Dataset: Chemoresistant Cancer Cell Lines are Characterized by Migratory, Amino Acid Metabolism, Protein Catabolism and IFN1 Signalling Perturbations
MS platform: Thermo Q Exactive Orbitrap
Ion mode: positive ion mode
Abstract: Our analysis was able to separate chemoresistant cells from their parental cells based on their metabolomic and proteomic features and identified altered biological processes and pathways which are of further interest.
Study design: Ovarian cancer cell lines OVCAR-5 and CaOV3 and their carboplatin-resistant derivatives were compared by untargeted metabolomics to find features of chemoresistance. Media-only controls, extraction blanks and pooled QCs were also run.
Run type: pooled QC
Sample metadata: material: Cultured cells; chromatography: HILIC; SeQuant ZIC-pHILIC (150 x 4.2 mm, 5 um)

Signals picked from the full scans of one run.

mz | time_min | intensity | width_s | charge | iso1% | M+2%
145.0015 | 0.20 | 3.4e6 | 8 | - | - | -
144.9661 | 0.20 | 2.3e6 | 13 | - | - | -
146.9999 | 0.20 | 1.6e6 | 15 | - | - | -
146.9638 | 0.20 | 1.0e6 | 11 | - | - | -
235.9375 | 0.21 | 8.8e5 | 9 | - | - | -
235.9221 | 0.23 | 1.1e6 | 5 | - | - | -
144.9602 | 0.31 | 3.5e6 | 5 | - | - | -
146.9579 | 0.31 | 1.5e6 | 6 | - | - | -
144.9634 | 0.41 | 2.3e6 | 11 | - | - | -
146.9612 | 0.41 | 1.1e6 | 12 | - | - | -
145.0038 | 0.46 | 3.8e6 | 6 | - | - | -
144.9664 | 0.46 | 2.6e6 | 11 | - | - | -
147.0023 | 0.46 | 1.7e6 | 6 | - | - | -
146.9641 | 0.46 | 1.1e6 | 7 | - | - | -
145.0040 | 0.53 | 1.6e6 | 9 | - | - | -
146.9899 | 0.55 | 2.9e6 | 43 | - | - | -
144.9336 | 0.64 | 1.1e6 | 25 | - | - | -
144.1030 | 0.67 | 8.1e5 | 10 | - | - | -
145.0012 | 0.80 | 3.2e6 | 8 | - | - | -
144.9665 | 0.80 | 2.1e6 | 17 | - | - | -
144.9601 | 0.80 | 1.7e6 | 9 | - | - | -
233.9393 | 0.88 | 8.9e5 | 21 | - | - | -
144.9631 | 0.94 | 1.9e6 | 5 | - | - | -
145.0260 | 0.94 | 1.3e6 | 10 | - | - | -
235.9378 | 0.94 | 8.3e5 | 8 | - | - | -
511.6775 | 1.00 | 8.0e5 | 45 | - | - | -
145.0045 | 1.03 | 2.6e6 | 11 | - | - | -
144.9635 | 1.03 | 2.6e6 | 22 | - | - | -
146.9897 | 1.05 | 2.9e6 | 114 | - | - | -
147.0029 | 1.06 | 1.2e6 | 14 | - | - | -
145.0031 | 1.09 | 4.0e6 | 6 | - | - | -
147.0016 | 1.11 | 1.7e6 | 4 | - | - | -
146.9961 | 1.26 | 1.2e6 | 24 | - | - | -
146.9614 | 1.26 | 1.1e6 | 19 | - | - | -
145.0268 | 1.30 | 1.7e6 | 12 | - | - | -
233.9391 | 1.30 | 9.0e5 | 35 | - | - | -
144.9600 | 1.36 | 3.2e6 | 7 | - | - | -
146.9579 | 1.36 | 1.3e6 | 8 | - | - | -
144.9379 | 1.47 | 1.6e6 | 54 | - | - | -
246.8761 | 1.50 | 9.5e5 | 36 | - | - | -
418.7769 | 1.61 | 8.0e5 | 17 | - | - | -
145.0016 | 1.64 | 2.4e6 | 15 | - | - | -
144.9570 | 1.68 | 1.0e6 | 11 | - | - | -
145.0044 | 1.71 | 3.4e6 | 21 | - | - | -
147.0030 | 1.71 | 1.4e6 | 16 | - | - | -
150.1124 | 1.71 | 8.5e5 | 60 | - | - | -
146.9961 | 1.82 | 1.2e6 | 81 | - | - | -
144.9630 | 1.83 | 2.5e6 | 8 | - | - | -
145.0009 | 1.85 | 3.0e6 | 5 | - | - | -
147.0017 | 1.96 | 1.4e6 | 6 | - | - | -
144.9584 | 1.96 | 1.2e6 | 8 | - | - | -
475.3255 | 2.06 | 1.7e6 | 5 | - | - | -
279.1588 | 2.06 | 8.0e5 | 19 | - | - | -
147.0010 | 2.17 | 1.5e6 | 4 | - | - | -
331.2540 | 2.21 | 8.4e5 | 37 | - | - | -
144.9345 | 2.23 | 1.5e6 | 52 | - | - | -
144.9666 | 2.24 | 2.5e6 | 6 | - | - | -
146.9629 | 2.24 | 1.1e6 | 23 | - | - | -
144.9593 | 2.29 | 2.2e6 | 8 | - | - | -
146.9571 | 2.29 | 9.8e5 | 20 | - | - | -
145.0016 | 2.30 | 3.1e6 | 15 | - | - | -
233.9392 | 2.41 | 9.3e5 | 13 | - | - | -
146.9865 | 2.42 | 1.6e6 | 5 | - | - | -
144.9382 | 2.45 | 1.5e6 | 29 | - | - | -
145.0058 | 2.47 | 1.8e6 | 14 | - | - | -
146.9634 | 2.47 | 1.2e6 | 8 | - | - | -
147.0041 | 2.47 | 9.0e5 | 19 | - | - | -
374.2365 | 2.49 | 9.2e5 | 7 | - | - | -
145.0269 | 2.61 | 1.7e6 | 55 | - | - | -
373.2331 | 2.67 | 4.0e6 | 108 | - | - | -
145.0069 | 2.71 | 2.0e6 | 6 | - | - | -
144.9617 | 2.79 | 2.7e6 | 15 | - | - | -
145.0038 | 2.79 | 2.1e6 | 9 | - | - | -
146.9583 | 2.79 | 1.1e6 | 23 | - | - | -
147.0044 | 2.79 | 1.0e6 | 14 | - | - | -
418.7769 | 2.79 | 8.1e5 | 28 | - | - | -
145.0009 | 2.80 | 3.2e6 | 26 | - | - | -
233.9391 | 2.86 | 9.5e5 | 8 | - | - | -
146.9923 | 2.88 | 1.9e6 | 18 | - | - | -
144.9350 | 2.88 | 1.6e6 | 26 | - | - | -
144.9665 | 2.89 | 1.6e6 | 6 | - | - | -
461.6841 | 2.94 | 8.4e5 | 39 | - | - | -
214.0908 | 2.95 | 2.0e6 | 12 | - | - | -
141.1135 | 2.95 | 1.8e6 | 84 | - | - | -
589.6457 | 2.95 | 1.2e6 | 23 | - | - | -
215.0354 | 2.95 | 1.0e6 | 13 | - | - | -
239.1389 | 2.95 | 8.7e5 | 11 | - | - | -
144.9389 | 2.97 | 1.0e6 | 8 | - | - | -
860.5408 | 2.97 | 8.0e5 | 8 | - | - | -
864.5703 | 2.98 | 1.1e6 | 8 | - | - | -
738.5263 | 2.98 | 1.0e6 | 6 | - | - | -
866.5813 | 2.98 | 9.1e5 | 5 | - | - | -
884.5422 | 3.00 | 3.3e6 | 7 | 1 | 65 | -
816.5731 | 3.00 | 2.0e6 | 9 | 1 | 53 | -
862.5562 | 3.00 | 1.2e6 | 7 | - | - | -
810.5257 | 3.00 | 1.1e6 | 6 | - | - | -
775.5470 | 3.00 | 1.1e6 | 13 | - | - | -
213.0990 | 3.02 | 3.1e6 | 12 | - | - | -
475.2970 | 3.02 | 3.0e6 | 9 | 1 | 33 | -
764.5411 | 3.02 | 3.0e6 | 8 | 1 | 51 | -
814.5583 | 3.02 | 2.6e6 | 9 | 1 | 46 | -
812.5420 | 3.02 | 2.1e6 | 9 | 1 | 48 | -
794.5846 | 3.02 | 1.9e6 | 6 | - | - | -
520.3561 | 3.02 | 1.5e6 | 7 | - | - | -
679.4356 | 3.02 | 1.3e6 | 7 | - | - | -
677.4175 | 3.02 | 1.3e6 | 6 | 1 | 57 | -
145.0304 | 3.02 | 1.3e6 | 30 | - | - | -
339.2894 | 3.02 | 1.2e6 | 9 | - | - | -
369.3506 | 3.02 | 1.2e6 | 8 | - | - | -
850.5562 | 3.02 | 1.0e6 | 7 | - | - | -
819.5888 | 3.02 | 9.9e5 | 6 | - | - | -
766.5564 | 3.03 | 4.2e6 | 8 | 1 | 39 | 14
790.5559 | 3.03 | 4.0e6 | 11 | 1 | 54 | -
836.5409 | 3.03 | 1.7e6 | 9 | 1 | 55 | -
577.3674 | 3.03 | 1.1e6 | 6 | - | - | -
577.5196 | 3.03 | 9.3e5 | 6 | - | - | -
486.3469 | 3.03 | 8.5e5 | 6 | - | - | -
904.5903 | 3.05 | 4.4e6 | 8 | 1 | 50 | -
651.4037 | 3.05 | 1.7e6 | 8 | 1 | 48 | -
776.5488 | 3.05 | 1.4e6 | 6 | - | - | -
588.4840 | 3.05 | 1.4e6 | 7 | 1 | 43 | -
786.5266 | 3.05 | 1.2e6 | 8 | 1 | 50 | -
760.5115 | 3.05 | 1.2e6 | 7 | 1 | 57 | -
1006.6590 | 3.05 | 1.1e6 | 5 | - | - | -
880.5892 | 3.06 | 4.7e6 | 9 | 1 | 53 | 30
788.5421 | 3.06 | 4.3e6 | 8 | 1 | 41 | -
570.4727 | 3.06 | 2.7e6 | 9 | 1 | 34 | -
902.5737 | 3.06 | 2.7e6 | 7 | 1 | 49 | -
906.6040 | 3.06 | 2.5e6 | 9 | 1 | 53 | -
852.5594 | 3.06 | 2.4e6 | 8 | 1 | 49 | -
762.5258 | 3.06 | 2.1e6 | 9 | 1 | 65 | -
826.5569 | 3.06 | 2.1e6 | 9 | 1 | 51 | -
878.5745 | 3.06 | 1.9e6 | 8 | - | - | -
930.6057 | 3.06 | 1.1e6 | 5 | - | - | -
854.5723 | 3.06 | 1.1e6 | 10 | - | - | -
802.5556 | 3.08 | 3.5e6 | 6 | 1 | 37 | -
1210.8128 | 3.08 | 2.3e6 | 8 | 1 | 100 | 46
990.6647 | 3.08 | 2.2e6 | 8 | 1 | 68 | -
766.4011 | 3.08 | 1.2e6 | 5 | - | - | -
132.7580 | 3.08 | 9.4e5 | 7 | - | - | -
851.5631 | 3.08 | 8.3e5 | 7 | - | - | -
674.4615 | 3.09 | 4.3e6 | 7 | 1 | 38 | -
801.5513 | 3.09 | 4.2e6 | 6 | - | - | -
401.3259 | 3.09 | 1.6e6 | 11 | - | - | -
624.4161 | 3.09 | 1.1e6 | 8 | - | - | -
774.5392 | 3.09 | 1.0e6 | 9 | - | - | -
584.5253 | 3.09 | 8.4e5 | 5 | - | - | -
708.5115 | 3.11 | 3.7e6 | 5 | 1 | 49 | -
418.3526 | 3.11 | 2.4e6 | 17 | - | - | -
611.5426 | 3.11 | 1.1e6 | 7 | - | - | -
1226.8088 | 3.11 | 8.7e5 | 6 | - | - | -
618.3122 | 3.12 | 3.7e6 | 9 | 1 | 42 | 49
436.3422 | 3.12 | 3.6e6 | 9 | 1 | 27 | -
610.1841 | 3.12 | 2.1e6 | 9 | - | - | -
843.3365 | 3.12 | 1.4e6 | 4 | - | - | -
460.2939 | 3.12 | 1.4e6 | 8 | - | - | -
722.5126 | 3.12 | 9.8e5 | 9 | - | - | -
536.1657 | 3.12 | 9.4e5 | 9 | - | - | -
586.4385 | 3.14 | 4.0e6 | 10 | 1 | 56 | -
429.3727 | 3.14 | 3.3e6 | 10 | 1 | 30 | -
748.5279 | 3.14 | 2.1e6 | 11 | 1 | 52 | -
419.3158 | 3.14 | 1.6e6 | 13 | - | - | -
751.5475 | 3.14 | 1.5e6 | 12 | - | - | -
770.6720 | 3.14 | 1.5e6 | 11 | - | - | -
419.3553 | 3.14 | 1.1e6 | 5 | - | - | -
487.3341 | 3.14 | 1.0e6 | 7 | - | - | -
603.4652 | 3.14 | 1.0e6 | 5 | - | - | -
87.5109 | 3.14 | 9.5e5 | 4 | - | - | -
425.3620 | 3.15 | 5.2e6 | 13 | 1 | 34 | -
502.3162 | 3.15 | 3.6e6 | 14 | - | - | -
839.3381 | 3.15 | 3.5e6 | 15 | 1 | 57 | 99
388.3414 | 3.15 | 3.4e6 | 14 | - | - | -
371.3157 | 3.15 | 3.0e6 | 13 | - | - | -
930.2698 | 3.15 | 2.2e6 | 9 | - | - | -
798.5876 | 3.15 | 2.2e6 | 9 | 1 | 61 | -
530.4786 | 3.15 | 1.8e6 | 7 | - | - | -
819.6073 | 3.15 | 1.4e6 | 20 | - | - | -
480.4055 | 3.15 | 1.2e6 | 6 | - | - | -
463.3434 | 3.15 | 1.1e6 | 6 | - | - | -
504.3597 | 3.15 | 1.0e6 | 9 | - | - | -
928.2732 | 3.15 | 9.7e5 | 8 | - | - | -
87.1743 | 3.15 | 9.5e5 | 21 | - | - | -
1000.7872 | 3.17 | 4.1e6 | 8 | 1 | 72 | -
558.5089 | 3.17 | 2.3e6 | 11 | - | - | -
610.5394 | 3.17 | 1.5e6 | 14 | - | - | -
729.5239 | 3.17 | 1.4e6 | 9 | - | - | -
725.5291 | 3.17 | 1.1e6 | 14 | - | - | -
442.3904 | 3.17 | 1.0e6 | 7 | - | - | -
121.0285 | 3.17 | 9.4e5 | 11 | - | - | -
420.2592 | 3.18 | 1.9e6 | 7 | - | - | -
612.5549 | 3.18 | 1.5e6 | 15 | - | - | -
504.3214 | 3.18 | 1.4e6 | 14 | - | - | -
324.8258 | 3.18 | 1.1e6 | 9 | - | - | -
780.5510 | 3.20 | 4.9e6 | 17 | - | - | -
600.4689 | 3.20 | 4.8e6 | 12 | 1 | 30 | -
688.5210 | 3.20 | 3.3e6 | 15 | 1 | 37 | -
708.4876 | 3.20 | 3.0e6 | 12 | 1 | 52 | -
638.5706 | 3.20 | 1.5e6 | 17 | - | - | -
190.0501 | 3.20 | 1.4e6 | 24 | - | - | -
830.5672 | 3.20 | 1.4e6 | 9 | - | - | -
